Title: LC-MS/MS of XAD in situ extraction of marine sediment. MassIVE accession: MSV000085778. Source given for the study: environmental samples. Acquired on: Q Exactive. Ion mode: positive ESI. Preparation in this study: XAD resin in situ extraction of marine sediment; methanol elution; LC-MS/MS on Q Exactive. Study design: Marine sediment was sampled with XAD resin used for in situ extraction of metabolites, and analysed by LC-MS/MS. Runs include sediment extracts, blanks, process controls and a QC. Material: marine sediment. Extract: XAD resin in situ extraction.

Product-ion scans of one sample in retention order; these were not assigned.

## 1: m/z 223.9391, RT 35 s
# Large [above 50% of base peak]
128.0193, 200.9232, 218.9338
# Medium [15-50%]
218.9832, 223.9391
# Small [below 15%]
86.9932, 100.0247, 105.0036, 107.0010, 110.0090, 130.0167, 134.9989, 146.0298, 162.9936, 172.9784, 180.9597, 182.9122, 182.9570, 190.9886, 200.9726

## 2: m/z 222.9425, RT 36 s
# Large [above 50% of base peak]
199.9268, 217.9374
# Medium [15-50%]
128.0194, 129.0204, 222.9431
# Small [below 15%]
86.9932, 87.9939, 100.0250, 101.0255, 105.0037, 106.0044, 110.0091, 111.0097, 146.0299, 147.0312, 181.9154, 181.9604, 181.9780, 198.9261, 200.9232, 216.9366, 218.9342

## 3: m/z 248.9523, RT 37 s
# Large [above 50% of base peak]
202.9205, 220.9311, 225.9364
# Medium [15-50%]
128.0194, 130.0168, 243.9471
# Small [below 15%]
86.9933, 100.0248, 102.0222, 105.0037, 107.0013, 110.0090, 112.0065, 129.0204, 146.0300, 148.0276, 182.9570, 184.9096, 184.9540, 201.9242, 219.9349, 238.9416

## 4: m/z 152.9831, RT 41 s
# Large [above 50% of base peak]
102.0223, 130.0168
# Medium [15-50%]
107.0012
# Small [below 15%]
84.0119, 88.9908, 101.0255, 112.0066, 120.0327, 125.0116, 129.0205, 148.0271

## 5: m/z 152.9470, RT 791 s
# Large [above 50% of base peak]
89.0025, 111.9687
# Medium [15-50%]
88.9529, 98.0077, 100.0147, 117.9598, 129.9790
# Small [below 15%]
79.9974, 88.0048, 101.0121, 102.0222, 102.9487, 107.0859, 111.0444, 112.0182, 115.9644, 118.9677, 130.0168, 133.9749, 135.9699, 140.9750, 147.9671
